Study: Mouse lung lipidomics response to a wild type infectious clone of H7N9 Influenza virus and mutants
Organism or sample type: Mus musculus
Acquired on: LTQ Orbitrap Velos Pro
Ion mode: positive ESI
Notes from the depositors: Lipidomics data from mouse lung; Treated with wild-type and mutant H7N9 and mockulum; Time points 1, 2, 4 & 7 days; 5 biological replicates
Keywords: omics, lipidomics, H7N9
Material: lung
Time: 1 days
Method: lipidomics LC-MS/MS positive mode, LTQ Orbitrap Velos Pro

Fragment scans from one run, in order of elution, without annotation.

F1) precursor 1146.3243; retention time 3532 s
strong (>30%): 355.0501 429.0654 1111.3030
medium (5-30%): 281.0448 340.9990 371.1024 445.1295 503.1092 1110.1145
weak (<5%): 577.0312

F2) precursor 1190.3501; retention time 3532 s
strong (>30%): 355.1110 410.4554 503.9594 504.7179 742.5931 768.6199 782.7642 811.8292 876.4539 923.8680 961.6238 962.7452 969.3344 981.3684 1028.6635 1053.3484 1063.8701 1065.9709 1105.5977 1132.8888 1171.9738 1173.0016

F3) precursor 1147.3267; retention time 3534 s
strong (>30%): 1114.2347
medium (5-30%): 281.1282 341.0698 343.0287 355.0765 356.0586 429.1273 430.1168 431.1148 445.1540 503.1726 504.1750 505.1891 1113.2867
weak (<5%): 282.0712 283.0161 357.0450 371.1981 1098.3945

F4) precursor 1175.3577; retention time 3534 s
strong (>30%): 281.0224 355.0247 357.0936 429.0473 430.1745 431.1453 503.1715 1112.7747 1113.4698
medium (5-30%): 251.0379 283.0416 324.9662 327.0028 341.0140 342.0510 356.0692 371.0656 373.2144 445.1395 447.1281 505.2276 651.4131

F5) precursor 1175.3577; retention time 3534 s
strong (>30%): 281.0065 341.1055 355.0897 356.0445 429.0373 430.0839 504.1795 1112.2168
medium (5-30%): 248.8868 267.0074 282.0623 325.0746 342.0323 371.0694 372.1229 445.1308 446.1595 503.2547 577.2721 578.3376 652.2675 1111.3246

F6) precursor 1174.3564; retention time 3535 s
strong (>30%): 355.1400 429.2132 503.1366 1111.2196
medium (5-30%): 266.9957 280.9789 325.0420 341.0705 371.0492 445.1735 519.1685 577.1620 651.0962
weak (<5%): 251.0053 265.0221 327.0441 369.1685

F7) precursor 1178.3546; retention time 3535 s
strong (>30%): 281.1788 355.0313 356.0685 357.0416 430.0761 431.1539 432.1689 505.0937 1115.2820
medium (5-30%): 266.9865 282.9980 341.1316 342.0884 343.0526 358.1456 371.1482 429.1672 433.1613 445.2323 447.0672 503.1522 1114.1279

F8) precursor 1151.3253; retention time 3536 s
strong (>30%): 1116.2030
medium (5-30%): 355.0776 356.0611 357.1163 358.1203 429.1371 430.0938 431.2035 432.1694 505.1834
weak (<5%): 281.1457 343.0901 344.0623 433.1181 504.1802 506.1737 1100.4125

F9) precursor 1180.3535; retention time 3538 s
strong (>30%): 283.0201 326.9955 343.0044 355.2225 356.0901 357.0256 358.1074 429.1358 430.1613 431.1070 432.1663 433.1375 1117.3783
medium (5-30%): 282.2311 341.0358 371.1260 373.1440 448.2198 504.0103 505.1439 506.2231 1163.0865

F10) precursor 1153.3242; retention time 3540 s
strong (>30%): 128.0313 128.1422
medium (5-30%): 96.8839 147.9449 296.0169 319.6587 329.9839 330.7224 331.3868 426.1721 440.0160 457.1792 496.7504 535.8663 578.6279 608.0215 656.9970 1046.0442 1090.2303 1138.2562 1142.6022

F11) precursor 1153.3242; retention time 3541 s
strong (>30%): 1118.3500
medium (5-30%): 357.1559 1102.2241 1117.1526

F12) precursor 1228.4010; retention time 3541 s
strong (>30%): 714.9575 725.7250 759.7035 1006.0162 1183.3749 1197.3960 1210.5000
medium (5-30%): 546.4683 623.3647 763.1379 784.5898 785.6978 833.8777 861.7904 915.0701 944.7461 964.6060 1032.8459 1075.0293 1080.0172 1184.9089 1199.9084

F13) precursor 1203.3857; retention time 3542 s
strong (>30%): 548.1257 563.1194 598.5352 747.5858 769.7460 784.6899 797.8101 798.6980 833.6038 889.8475 904.1959 925.1534 975.1178 996.5482 1028.9490 1042.9725 1144.5861 1148.0294 1169.9916 1188.1674
medium (5-30%): 874.7678 1171.7861

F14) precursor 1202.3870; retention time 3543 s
strong (>30%): 851.7878 1185.6868
medium (5-30%): 378.7541 581.4869 640.6597 643.8297 688.6901 718.7984 751.9136 763.4852 888.8474 903.4537 986.8890 1040.6775 1068.1030 1073.9069 1081.4233 1122.4969 1143.1438 1144.2135 1171.4480 1186.3809

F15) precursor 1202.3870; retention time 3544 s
strong (>30%): 429.1204 470.4163 651.7085 659.7991 790.6201 861.1687 867.9252 900.7428 919.1866 1028.5369 1112.5607 1140.8253 1142.1998 1143.0967 1144.5045 1156.3651 1157.1708 1184.5151
medium (5-30%): 807.8059 901.6565 995.2458 1100.5614

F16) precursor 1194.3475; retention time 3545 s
strong (>30%): 650.7476 736.7100 769.7806 972.2867 1135.7000 1159.0271 1175.6313 1177.3674 1178.3757 1179.3193
medium (5-30%): 281.2004 371.2718 429.3288 456.3217 536.2593 762.8300 833.8765 858.6953 927.9551 950.0159 1157.1667 1163.8542

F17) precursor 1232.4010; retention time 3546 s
strong (>30%): 526.6213 549.2465 605.8413 694.2117 721.4165 735.6429 932.8417 959.8889 1021.2902 1058.6824 1088.1510 1090.8928 1174.4329 1186.5686 1196.0942 1214.0165 1215.1272 1216.3052
medium (5-30%): 446.1965 613.9861 1086.8949 1158.5094

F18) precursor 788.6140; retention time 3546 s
strong (>30%): 184.0592
medium (5-30%): 185.0255
weak (<5%): 746.5718

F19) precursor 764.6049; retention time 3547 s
strong (>30%): 184.0731
medium (5-30%): 185.0769 186.0775

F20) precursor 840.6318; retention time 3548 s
strong (>30%): 183.9872 655.5905
medium (5-30%): 184.9949 782.6483
weak (<5%): 185.9953 656.6741

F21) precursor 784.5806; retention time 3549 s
strong (>30%): 725.5675
medium (5-30%): 309.2962 601.5918 724.8333
weak (<5%): 184.0321 643.6724 726.3657

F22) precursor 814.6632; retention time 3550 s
strong (>30%): 183.9586 629.5542
medium (5-30%): 184.9820 186.0678 628.6069 673.6183 756.6113 771.6619 796.6787
weak (<5%): 754.6257 755.5817 795.7833

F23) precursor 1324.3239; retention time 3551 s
strong (>30%): 429.1312 668.3396 671.7771 718.5935 719.5414 742.5515 776.3513 844.4706 917.6823 960.6945 979.7815 1022.2164 1067.4124 1082.2032 1235.8944 1237.9634 1248.1201 1265.9280 1269.6414 1281.3777 1306.9319 1308.2526

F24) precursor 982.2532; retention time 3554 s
strong (>30%): 280.9954 341.0189 355.0277 371.1447 429.1781 445.0469
medium (5-30%): 249.0715 250.9606 267.0174 297.1284 298.9478 324.9626 355.8721 431.1101 503.1996 505.1548 519.1638 521.1019 835.8170 923.6162 963.8921 964.9218

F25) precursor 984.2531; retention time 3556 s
strong (>30%): 267.0239 281.0379 341.0882 355.0961 357.0071 371.1275 372.0702 373.1390 445.1185 446.1007
medium (5-30%): 282.0268 283.0513 343.0786 356.1457 429.1335 430.2267 447.1599 505.2719 519.2712 521.2155 965.9175 967.0018

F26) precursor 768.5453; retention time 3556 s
strong (>30%): 627.6187 709.5640
medium (5-30%): 708.9188 725.5436
weak (<5%): 628.2558

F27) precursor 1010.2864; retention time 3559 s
strong (>30%): 355.1692 429.1203 445.1496 803.1158 950.6938 992.4503
medium (5-30%): 311.2595 341.0556 371.2223 449.3152 519.2000 637.1981 684.4818 784.7755 800.9344 812.7108 910.7791 928.9885 933.6450 938.9336 949.7325 954.8182

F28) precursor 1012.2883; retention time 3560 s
strong (>30%): 955.6085 956.5958
medium (5-30%): 281.1276 430.1342 808.7467 900.5914 953.7352 994.0403 994.8574
weak (<5%): 356.0930 830.7167 850.5698 899.7804 951.8107 952.6158 958.0176

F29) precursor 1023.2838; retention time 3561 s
strong (>30%): 934.5704
medium (5-30%): 700.4337 730.5970 773.6184 785.7318 816.0786 818.7866 860.6691 861.7100 949.7985 950.7812 963.3846 964.5751 987.7455 991.5580 1004.9395 1006.0042
weak (<5%): 356.2521 418.2224 465.2791 801.4058 849.8159

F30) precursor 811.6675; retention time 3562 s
strong (>30%): 184.0291
medium (5-30%): 752.6581 793.7847
weak (<5%): 751.6907

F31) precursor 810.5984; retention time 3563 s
strong (>30%): 751.6278
medium (5-30%): 184.0512 627.6193 669.6779 750.7167

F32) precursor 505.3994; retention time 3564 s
strong (>30%): 281.0510 283.0084 417.1733 460.3787 487.3861
medium (5-30%): 221.1332 223.1536 281.9450 283.8354 301.2421 343.0527 364.6814 424.3003 442.3120 443.4580 445.4648 446.4288 447.4155 459.7277 461.5078 469.4312 497.1830

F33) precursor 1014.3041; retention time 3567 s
strong (>30%): 357.1378 429.1137 430.0225 505.1122 965.1927 979.3105
medium (5-30%): 281.0591 282.0903 341.9319 355.0446 356.0873 371.7019 431.1265 445.0703 446.9839 503.2245 504.1755 650.4088 784.6987 810.7291 963.9829 995.9630

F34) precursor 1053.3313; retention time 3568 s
strong (>30%): 355.1360 429.1279 503.1920 787.1555 967.3914 994.0986 995.1140 1035.9885 1036.9843
medium (5-30%): 266.9497 528.5598 563.0956 715.0364 716.8252 760.6979 784.6416 818.8036 845.0757 888.9528 928.3352 991.8616 996.1140

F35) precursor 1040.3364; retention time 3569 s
strong (>30%): 280.9711 355.0327 429.0568 503.1048 963.2665
medium (5-30%): 266.9113 324.9983 340.9737 371.1402 415.0752 445.1542 519.0757 725.1658 977.1958
weak (<5%): 248.9969 265.1275 295.1654 593.2035 961.5811 980.0011 1022.1746 1022.8573

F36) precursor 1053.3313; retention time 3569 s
strong (>30%): 714.1978 786.2493 959.5668 1035.0216 1035.8174
medium (5-30%): 623.2704 624.1690 730.5299 757.7263 771.4136 784.5825 810.7574 811.8706 833.7344 846.4583 907.8146 969.5535 978.9750 991.0582 1009.5449 1010.8292 1036.7084

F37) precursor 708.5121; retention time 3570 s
strong (>30%): 495.2657 551.3279 607.3906
medium (5-30%): 184.0731 663.4526
weak (<5%): 439.2029

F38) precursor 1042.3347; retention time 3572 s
strong (>30%): 280.9832 341.1290 355.2626 357.0813 429.2275 431.1284 503.1374 504.1831 505.1780 965.3555 979.3148
medium (5-30%): 269.0790 282.0981 326.0476 356.2359 371.1603 373.1458 415.0709 430.2603 446.3108 447.1443 949.3834

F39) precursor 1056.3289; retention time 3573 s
strong (>30%): 433.3074 505.3042 853.7493 1038.8273
medium (5-30%): 282.1118 326.0460 328.0439 357.1884 418.1273 430.2169 431.1603 434.1950 571.4998 577.7947 745.7426 812.7284 825.2883 837.7440 949.2589 1011.7415 1024.8278 1037.8965

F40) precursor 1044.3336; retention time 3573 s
strong (>30%): 281.1888 371.1995 429.1104 430.1451 431.1733 432.1391 433.2559 445.1978 505.2034 507.1025 966.6212 967.3741 981.3237
medium (5-30%): 267.0362 282.0796 283.0820 341.2369 342.1568 355.2114 357.2961 503.2025 504.2951

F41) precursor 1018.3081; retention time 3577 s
strong (>30%): 1018.3107
medium (5-30%): 1017.3373

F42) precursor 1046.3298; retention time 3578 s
strong (>30%): 284.9253 431.0262 433.1328 505.1384 507.2646 969.2578
medium (5-30%): 253.1564 282.0255 342.0079 343.0592 356.1553 432.0077 447.0297 504.0309 506.3393 508.1187 745.1624 784.7521 965.0338 968.1179 983.7695 1029.0145

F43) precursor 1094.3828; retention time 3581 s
strong (>30%): 267.2147 361.4234 469.3085 486.0312 565.7795 689.7850 709.5017 725.2921 788.7632 808.7623 809.9194 810.7838 838.8059 845.6278 893.6510 896.2336 906.3179 925.6367 951.7256 968.8436 1013.5383 1077.7881

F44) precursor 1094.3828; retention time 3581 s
strong (>30%): 679.4615 748.1218 784.8356 809.4163 946.7484 991.8733 1009.7040 1034.9781 1059.0873 1075.9326 1077.1680 1078.0526
medium (5-30%): 454.2143 550.0141 600.7115 779.8901 800.6561 810.9379 811.7177 977.4629 1006.9089 1058.0029

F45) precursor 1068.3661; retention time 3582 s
strong (>30%): 479.0329 702.6560 772.3191 810.6217 819.3953 862.2264 893.7301 898.1095 937.8195 946.7444 952.7273 971.5870 979.8345 1006.3781 1008.3964 1013.9839 1017.4813 1023.5023 1034.1194 1038.3645 1051.1171 1052.2418

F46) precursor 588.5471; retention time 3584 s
strong (>30%): 262.2302 314.2516 553.6345 570.5810 571.5167
medium (5-30%): 313.3334 315.3116 507.4223 525.4643 543.4635 558.6110
weak (<5%): 255.2253 280.2986 283.3184 326.3924 389.3437 529.2817 552.5864 554.2770

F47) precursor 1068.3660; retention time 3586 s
strong (>30%): 810.6753 859.2120 885.9700 1008.1980 1010.9377 1050.4760 1051.2108 1060.3477
medium (5-30%): 429.2027 637.3956 657.2916 812.6123 850.6300 856.2726 861.4216 874.8922 892.6409 947.7877 1005.7272 1008.9226 1013.0234 1022.0018

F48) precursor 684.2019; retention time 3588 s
strong (>30%): 149.0450 221.0844 225.0430 341.0182 355.0702 359.0288 429.0891
medium (5-30%): 167.0555 223.0637 239.0949 281.0514 285.0099 299.0620 400.9852 418.9956 475.0038
weak (<5%): 147.0657 266.9990

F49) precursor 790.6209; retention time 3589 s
strong (>30%): 184.0732
medium (5-30%): 185.0769 186.0777
weak (<5%): 124.9998

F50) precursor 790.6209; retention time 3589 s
strong (>30%): 183.9925 184.9963
medium (5-30%): 186.0380 650.6625 748.6008
weak (<5%): 649.5494 732.5696 747.7449

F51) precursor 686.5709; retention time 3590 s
strong (>30%): 149.0449 221.0844 225.0432 341.0181 343.0161 355.0702 356.0708 357.0680 359.0288 360.0294 361.0263 429.0889 430.0898 431.0873
medium (5-30%): 222.0848 223.0796 239.0950 281.0512 285.0097 299.0622 342.0187 402.9829

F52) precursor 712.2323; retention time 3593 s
strong (>30%): 266.2784 429.1337 503.1353 593.1292 695.3982
medium (5-30%): 281.1626 297.2129 413.2680 445.2055 565.1674 587.6255 588.9058 591.5170 611.4772 613.7003 614.6556 652.3956 654.0613 666.4650 667.4812 693.6760 694.6809

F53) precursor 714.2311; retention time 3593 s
strong (>30%): 378.3995 431.0475 595.3126 697.2970
medium (5-30%): 253.1347 268.3273 283.2948 284.0440 294.3328 309.3256 311.2380 317.3703 355.1993 356.2350 357.6810 402.3673 447.0540 505.2908 582.5945 651.5382 652.3944 696.0403

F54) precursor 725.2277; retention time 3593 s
strong (>30%): 146.9818
medium (5-30%): 120.9658 164.0082 441.2371 542.4889 579.5344 600.5655 601.5121 682.4896
weak (<5%): 110.8555 126.1065 197.8751 230.9031 282.8969 293.7177 361.6815 404.6898 445.3259 454.1310 551.5360 558.4568 624.3898

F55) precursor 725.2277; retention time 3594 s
strong (>30%): 364.2008 601.5684 681.5336
medium (5-30%): 362.3216 365.2547 386.1990 579.6659 600.6073 624.4141 627.5492 666.5566 680.5079 682.5394 707.5841
weak (<5%): 361.3329 679.6670 706.6392

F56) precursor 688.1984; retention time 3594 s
strong (>30%): 149.0448 151.0416 221.0840 223.0806 225.0429 227.0389 287.0065 343.0158 359.0291 360.0290 361.0260 362.0260 363.0234
medium (5-30%): 222.0843 226.0424 285.0092 286.0094 341.0175 342.0184 344.0161 345.0145 357.0677

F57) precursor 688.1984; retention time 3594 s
strong (>30%): 431.0920 432.0857 433.0728
medium (5-30%): 341.0837 342.0739 342.9982 343.9600 344.9797 355.0578 356.0889 357.0470 358.0655 359.0537 429.1070 430.0997

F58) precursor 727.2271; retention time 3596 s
strong (>30%): 602.5658 629.6644 683.6210 684.6318
medium (5-30%): 363.3700 364.2977 365.2397 390.3697 414.3085 415.2728 585.4700 603.6211 604.7241 607.4672 615.4646 625.6178 667.7084 668.6495 682.3751 708.6580 709.8799 710.7743

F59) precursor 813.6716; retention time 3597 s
strong (>30%): 183.9819 753.5524
medium (5-30%): 185.0030 628.5811 629.5948 752.5906 754.5872 794.7245 795.7096
weak (<5%): 186.0417 627.5583

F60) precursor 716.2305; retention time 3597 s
strong (>30%): 184.0996 378.3647 698.6818
medium (5-30%): 283.2964 309.3347 339.3608 355.1429 356.4018 364.3112 392.4232 432.1975 575.6388 609.3745 627.3220 628.5997 653.6495 656.4850 657.5734 669.4413 672.6250 697.7246 699.7391
